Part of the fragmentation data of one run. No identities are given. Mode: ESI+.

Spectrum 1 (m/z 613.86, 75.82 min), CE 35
strong (>30%): 385.21 502.09 567.38 581.42 585.44 595.65
medium (5-30%): 243.33 286.38 320.42 383.58 469.38 483.31 515.58 596.73

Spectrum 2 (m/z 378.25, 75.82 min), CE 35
strong (>30%): 120.85 151.06 197.22 292.44 360.40
medium (5-30%): 112.84 124.83 154.96 282.11 300.94

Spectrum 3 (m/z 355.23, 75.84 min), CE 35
strong (>30%): 337.24
medium (5-30%): 224.99 313.81
weak (<5%): 144.82 157.31 313.14 341.28

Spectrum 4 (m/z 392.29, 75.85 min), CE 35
strong (>30%): 148.70 150.16 183.91 248.16 259.63 280.08 319.08 343.14 357.26 375.21 383.09
medium (5-30%): 166.99 261.66 279.39 286.60 325.44 367.37 374.22

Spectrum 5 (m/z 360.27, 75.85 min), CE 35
strong (>30%): 179.16 199.20 207.32 235.22 245.28 249.31 294.92 311.47 325.13 341.97 342.74
medium (5-30%): 154.95 205.05 227.32 233.46 275.16 297.04 328.36

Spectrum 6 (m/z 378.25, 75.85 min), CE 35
strong (>30%): 127.15 139.07 144.69 216.40 223.00 228.65 234.06 237.11 239.20 255.04 275.55 294.94 342.90 360.80
medium (5-30%): 135.14 199.02 289.13 359.78

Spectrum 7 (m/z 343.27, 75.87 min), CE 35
strong (>30%): 325.33

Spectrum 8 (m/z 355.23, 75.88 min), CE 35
strong (>30%): 313.75 337.26
medium (5-30%): 295.62 331.90
weak (<5%): 225.13 241.21 327.35

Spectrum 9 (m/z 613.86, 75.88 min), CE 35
strong (>30%): 360.85 571.35 596.14 611.80
medium (5-30%): 381.27 505.92 539.44 577.42 582.14 595.22

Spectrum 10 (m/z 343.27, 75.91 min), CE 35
strong (>30%): 325.34

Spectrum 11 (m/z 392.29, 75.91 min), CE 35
strong (>30%): 149.03 260.91 261.72 280.12 343.31
medium (5-30%): 146.82 156.81 167.01 173.95 223.31 225.17 228.71 259.35 289.18 320.92 348.02 361.20 374.36

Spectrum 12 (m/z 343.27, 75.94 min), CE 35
strong (>30%): 325.21

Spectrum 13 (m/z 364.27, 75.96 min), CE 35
strong (>30%): 345.54 346.33
medium (5-30%): 106.93 111.15 135.23 145.05 161.06 168.76 187.07 195.33 197.03 211.10 219.30 223.14 277.54 297.57 328.13 353.50

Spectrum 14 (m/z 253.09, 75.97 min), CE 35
strong (>30%): 134.93 151.35 152.17 170.31 195.10 208.02 226.34 238.47 253.16

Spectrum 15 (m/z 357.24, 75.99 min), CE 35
strong (>30%): 341.18
medium (5-30%): 233.14 251.39 265.44 266.95 296.34 315.41
weak (<5%): 255.37 273.24

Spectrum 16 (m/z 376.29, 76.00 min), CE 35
strong (>30%): 327.52 341.03 345.15 358.06 359.10
medium (5-30%): 141.17 151.03 157.27 167.24 169.12 249.22 312.97 317.51 332.15 335.28 362.08 362.98 376.11

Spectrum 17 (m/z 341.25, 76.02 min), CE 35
strong (>30%): 323.26
weak (<5%): 247.20 299.24

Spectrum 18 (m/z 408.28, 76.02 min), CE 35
strong (>30%): 147.09 229.47 265.42 283.42 355.40 372.39 390.35
medium (5-30%): 199.02 201.12 219.04 252.92 267.14 320.05 341.19 348.95 357.90 391.04

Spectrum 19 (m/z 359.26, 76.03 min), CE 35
strong (>30%): 340.81 341.42
medium (5-30%): 251.43 253.39 265.27 315.24
weak (<5%): 197.52 293.53 323.24 342.21

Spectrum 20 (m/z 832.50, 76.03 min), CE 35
strong (>30%): 459.00 507.76 508.80 533.29 603.15 753.45 800.17 813.95 815.20
medium (5-30%): 312.89 344.22 419.22 445.35 738.14

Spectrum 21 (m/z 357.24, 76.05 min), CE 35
strong (>30%): 341.21
medium (5-30%): 165.13 172.85 251.12 350.24
weak (<5%): 205.33 248.94

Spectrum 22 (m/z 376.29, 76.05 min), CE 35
strong (>30%): 327.16 341.28 358.25 358.99
medium (5-30%): 124.92 128.88 206.12 221.05 227.73 241.16 256.38 286.74 296.06 300.76 301.40 330.38 332.38 345.05

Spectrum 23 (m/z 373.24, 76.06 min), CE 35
strong (>30%): 355.30
medium (5-30%): 175.10 183.50 185.09 212.96 227.05 228.84 231.15 257.16 265.38 270.97 279.41 281.10 299.10 319.47 327.16 337.40 356.16

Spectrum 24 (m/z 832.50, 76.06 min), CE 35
strong (>30%): 225.42 532.96 815.32 823.33
medium (5-30%): 265.47 310.90 353.34 503.22 529.60 551.53 579.31 726.97

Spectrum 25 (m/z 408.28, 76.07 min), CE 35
strong (>30%): 390.66
medium (5-30%): 134.87 140.40 229.33 230.23 247.18 322.10 344.36 355.06 372.61

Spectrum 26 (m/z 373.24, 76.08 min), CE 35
strong (>30%): 279.12 355.26
medium (5-30%): 160.94 203.24 227.26 282.16 296.91 309.51 331.96 342.75
weak (<5%): 109.09 211.22 245.41 260.85 311.24 326.18 342.09

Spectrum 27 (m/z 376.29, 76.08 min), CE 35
strong (>30%): 239.23 291.00 308.21 331.31 341.17 359.11 360.24 376.48
medium (5-30%): 150.87 229.20 244.90 285.14 309.12 313.11 334.35 340.02 348.56 357.85

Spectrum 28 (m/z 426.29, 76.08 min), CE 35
strong (>30%): 384.97 408.19
medium (5-30%): 170.82 203.10 204.18 223.01 236.48 238.95 266.18 297.16 331.23 337.28 362.31 365.30 381.41 398.11 408.80 409.56

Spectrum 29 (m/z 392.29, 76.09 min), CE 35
strong (>30%): 149.06 279.27 343.20 374.65
medium (5-30%): 150.09 167.00 261.64 264.09 279.94 305.36 325.55 337.16 360.29

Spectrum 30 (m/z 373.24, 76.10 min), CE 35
strong (>30%): 279.25 337.27 355.33
medium (5-30%): 122.98 137.12 189.09 217.00 225.21 228.91 241.55 243.11 251.38 255.14 317.34 327.41 329.89 340.73 350.34

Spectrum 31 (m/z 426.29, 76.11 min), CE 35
strong (>30%): 147.20 154.78 279.08 326.15 341.16 380.24 385.74 408.15 409.13 417.48
medium (5-30%): 151.13 209.18 233.00 255.33 334.32 339.64 397.69

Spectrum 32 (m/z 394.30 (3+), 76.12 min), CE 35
strong (>30%): 181.04 341.43 345.58 349.44 357.81 377.40
medium (5-30%): 313.69 327.72

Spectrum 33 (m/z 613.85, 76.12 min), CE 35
strong (>30%): 531.14 539.61 553.46 555.62 595.00 596.44
medium (5-30%): 448.38 455.32

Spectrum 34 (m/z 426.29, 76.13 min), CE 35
strong (>30%): 365.54 407.68 408.43
medium (5-30%): 157.00 201.22 207.29 281.18 303.18 321.32 357.48 368.11 369.61 377.29 389.95 391.16 393.09 410.02 411.36

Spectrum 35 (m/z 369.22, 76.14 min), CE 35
strong (>30%): 124.84 132.67 193.00 207.05 281.27 295.29 303.30 309.29 323.10 327.28 335.24 351.18 352.31
medium (5-30%): 123.07 163.78 227.07 273.13 299.35

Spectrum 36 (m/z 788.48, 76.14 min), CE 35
strong (>30%): 507.60 665.11 771.26
medium (5-30%): 269.20 309.12 445.29 447.22 596.47 639.08 727.60 741.95 753.01

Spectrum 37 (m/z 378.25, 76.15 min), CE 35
strong (>30%): 360.14 361.03
medium (5-30%): 125.06 139.16 144.29 144.95 189.28 201.34 203.36 217.05 265.44 277.36 289.10 290.27 329.14 333.29 343.34 348.15

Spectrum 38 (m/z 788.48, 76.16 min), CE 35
strong (>30%): 389.72 445.31 507.80 603.84 683.55 716.33 769.88 771.18

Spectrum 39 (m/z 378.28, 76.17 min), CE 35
strong (>30%): 333.26 336.71 361.08
medium (5-30%): 149.08 151.13 181.53 185.18 219.01 236.83 288.97 290.48 300.43 318.12 332.36 341.83 342.46 343.57 360.27

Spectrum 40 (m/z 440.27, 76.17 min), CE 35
strong (>30%): 394.29 404.96 408.59 421.84 422.54
medium (5-30%): 135.94 139.27 203.19 253.32 259.34 295.27 309.45 337.40 353.46 388.94 393.36 398.89 423.32

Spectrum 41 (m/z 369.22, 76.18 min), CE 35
strong (>30%): 281.17 351.10
medium (5-30%): 125.04 139.08 165.09 179.06 196.93 221.26 225.06 239.22 241.12 253.08 267.22 269.44 276.14 295.32 311.38 333.18

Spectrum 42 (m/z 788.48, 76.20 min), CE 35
strong (>30%): 771.36
medium (5-30%): 249.32 267.28 432.42 441.32 480.28 603.41 683.52 716.67 727.27
weak (<5%): 235.21 313.36 396.83

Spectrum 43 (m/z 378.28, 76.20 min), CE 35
strong (>30%): 187.11 216.84 293.04 343.66 360.23 361.10
medium (5-30%): 129.09 131.10 145.17 148.98 163.09 165.04 169.04 275.41 289.09 292.11 342.97 351.13

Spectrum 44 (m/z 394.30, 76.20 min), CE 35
strong (>30%): 330.11 377.27
medium (5-30%): 153.06 175.21 184.32 279.99 334.29 338.15 351.53

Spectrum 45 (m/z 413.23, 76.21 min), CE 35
strong (>30%): 395.27
medium (5-30%): 201.11 229.04 251.15 257.09 271.23 279.37 283.18 291.25 297.33 311.03 319.22 325.15 339.36 357.34 367.00 377.25 394.24

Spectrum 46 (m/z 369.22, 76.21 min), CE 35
strong (>30%): 253.22 281.18 283.29 309.10 351.35 352.37
medium (5-30%): 211.13 221.37 225.11 255.19 282.20 295.17 305.50 316.31 323.29 327.17 333.23 359.64

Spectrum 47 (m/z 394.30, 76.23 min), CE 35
strong (>30%): 239.31 278.43 280.90 282.15 338.28 358.85 377.27
medium (5-30%): 295.95

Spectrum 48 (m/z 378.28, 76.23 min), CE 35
strong (>30%): 135.18 169.15 207.12 273.45 302.31 312.08 342.87 360.46 361.26
medium (5-30%): 122.95 126.99 143.16 196.19 198.68 274.34 275.49 289.29 307.25

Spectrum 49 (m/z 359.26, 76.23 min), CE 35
strong (>30%): 197.38 221.23 275.31 287.34 289.25 307.27 318.81 320.42 324.17 325.08 342.35 343.08
medium (5-30%): 178.89 201.80 215.22 257.37 261.18 269.50

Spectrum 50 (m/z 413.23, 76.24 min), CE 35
strong (>30%): 395.28
medium (5-30%): 198.21 235.25 237.36 265.20 268.89 270.23 271.21 291.49 301.24 319.39 325.61 339.77 341.37 367.21 372.04 377.37 396.66

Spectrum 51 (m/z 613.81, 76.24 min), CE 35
strong (>30%): 554.44 595.33 596.41
medium (5-30%): 309.24 341.09 352.11 358.01 367.27 369.33 407.10 430.37 469.46 493.38 531.52 539.34 552.35 578.74 597.23

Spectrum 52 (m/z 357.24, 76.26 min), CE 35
strong (>30%): 339.36
medium (5-30%): 173.09 263.25 316.03
weak (<5%): 133.09 140.77 269.12 308.65 321.30 337.16

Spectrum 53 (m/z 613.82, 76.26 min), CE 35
strong (>30%): 273.55 398.22
medium (5-30%): 305.35 311.21 323.36 381.18 400.82 413.06 523.63 550.46 571.99 587.16 595.43 596.50

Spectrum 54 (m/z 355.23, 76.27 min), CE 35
strong (>30%): 313.96 337.26
medium (5-30%): 207.11 223.00 237.15 291.22 295.36
weak (<5%): 211.35

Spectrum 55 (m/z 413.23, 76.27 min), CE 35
strong (>30%): 395.33
medium (5-30%): 241.18 256.66 257.30 265.38 269.11 273.15 293.99 297.33 301.31 312.99 339.34 371.87 396.17
weak (<5%): 206.75 267.44 271.19 353.42

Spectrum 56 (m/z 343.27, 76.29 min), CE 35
strong (>30%): 325.27

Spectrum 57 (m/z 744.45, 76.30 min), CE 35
strong (>30%): 727.23
medium (5-30%): 374.02 485.54 555.60 623.29 683.55
weak (<5%): 397.50 463.10 544.46

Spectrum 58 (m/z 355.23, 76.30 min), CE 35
strong (>30%): 313.75 337.21
weak (<5%): 157.05 237.12 267.12 319.52 330.87 331.78

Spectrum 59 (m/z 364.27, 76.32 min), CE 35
strong (>30%): 329.02 346.15 347.21
medium (5-30%): 122.84 150.90 162.18 178.97 182.71 221.61 233.31 241.06 267.34 277.21 312.84 318.38 320.95 328.11
weak (<5%): 232.17

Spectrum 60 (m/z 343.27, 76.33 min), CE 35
strong (>30%): 325.36

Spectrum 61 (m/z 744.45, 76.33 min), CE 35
strong (>30%): 727.28
medium (5-30%): 265.22 401.04 441.00 515.75 686.23 707.79 726.14 741.79
weak (<5%): 269.23 295.13 355.35 443.06 535.48 623.53

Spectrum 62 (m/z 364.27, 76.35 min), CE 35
strong (>30%): 277.28 346.09
medium (5-30%): 123.03 125.00 134.97 140.97 153.12 163.15 193.31 196.99 207.14 223.18 281.21 282.68 323.30 328.06 329.06 347.04

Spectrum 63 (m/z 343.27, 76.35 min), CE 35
strong (>30%): 325.27
weak (<5%): 307.26

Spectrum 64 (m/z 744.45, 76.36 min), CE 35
strong (>30%): 727.09
medium (5-30%): 217.29 380.34 387.29 653.95 727.79

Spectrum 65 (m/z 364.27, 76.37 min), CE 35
strong (>30%): 277.22 328.81 346.13
medium (5-30%): 119.30 121.13 133.06 135.10 147.05 149.38 152.90 174.85 195.00 237.21 323.19 326.70 327.78 333.53 347.20

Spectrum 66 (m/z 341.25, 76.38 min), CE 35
strong (>30%): 323.34
weak (<5%): 247.25 295.03 305.15 341.20

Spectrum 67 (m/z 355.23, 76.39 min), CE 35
strong (>30%): 313.84 337.21
weak (<5%): 224.87 309.21

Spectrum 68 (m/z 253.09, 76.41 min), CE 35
strong (>30%): 118.91 217.19 219.28 226.38 235.83 237.02 253.12
medium (5-30%): 133.12 141.17 150.96 152.16 156.89 169.04 175.00 194.08 225.17 233.57 239.03

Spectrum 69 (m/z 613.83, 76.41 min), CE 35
strong (>30%): 253.22 353.25 490.10 535.06 577.49 595.26
medium (5-30%): 181.05 247.25 249.14 351.47 352.09 384.97 397.68 408.33 426.81 474.48 544.52 596.14

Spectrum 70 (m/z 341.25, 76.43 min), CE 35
strong (>30%): 323.27
medium (5-30%): 247.21
weak (<5%): 203.22 305.37

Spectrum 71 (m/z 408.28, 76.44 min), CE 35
strong (>30%): 367.44 389.90 391.33 399.12
medium (5-30%): 223.37 354.91 359.31 362.25

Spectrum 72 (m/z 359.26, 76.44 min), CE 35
strong (>30%): 341.26
medium (5-30%): 177.04 251.09 323.69
weak (<5%): 265.16

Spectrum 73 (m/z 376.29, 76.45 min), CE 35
strong (>30%): 277.23 327.05 341.17 358.37 359.27
medium (5-30%): 135.27 167.97 199.90 214.88 237.25 241.20 272.41 278.24 299.29 313.44 355.75 362.40 374.69

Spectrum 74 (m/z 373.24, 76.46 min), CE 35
strong (>30%): 355.29
medium (5-30%): 131.08 159.14 175.20 214.92 226.97 237.12 243.30 265.23 279.12 281.33 285.12 297.72 327.61 337.12 338.45 341.89 346.44

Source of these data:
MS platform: LTQ-FT (Thermo Fisher Scientific)
Sample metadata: a blank or control run
Title: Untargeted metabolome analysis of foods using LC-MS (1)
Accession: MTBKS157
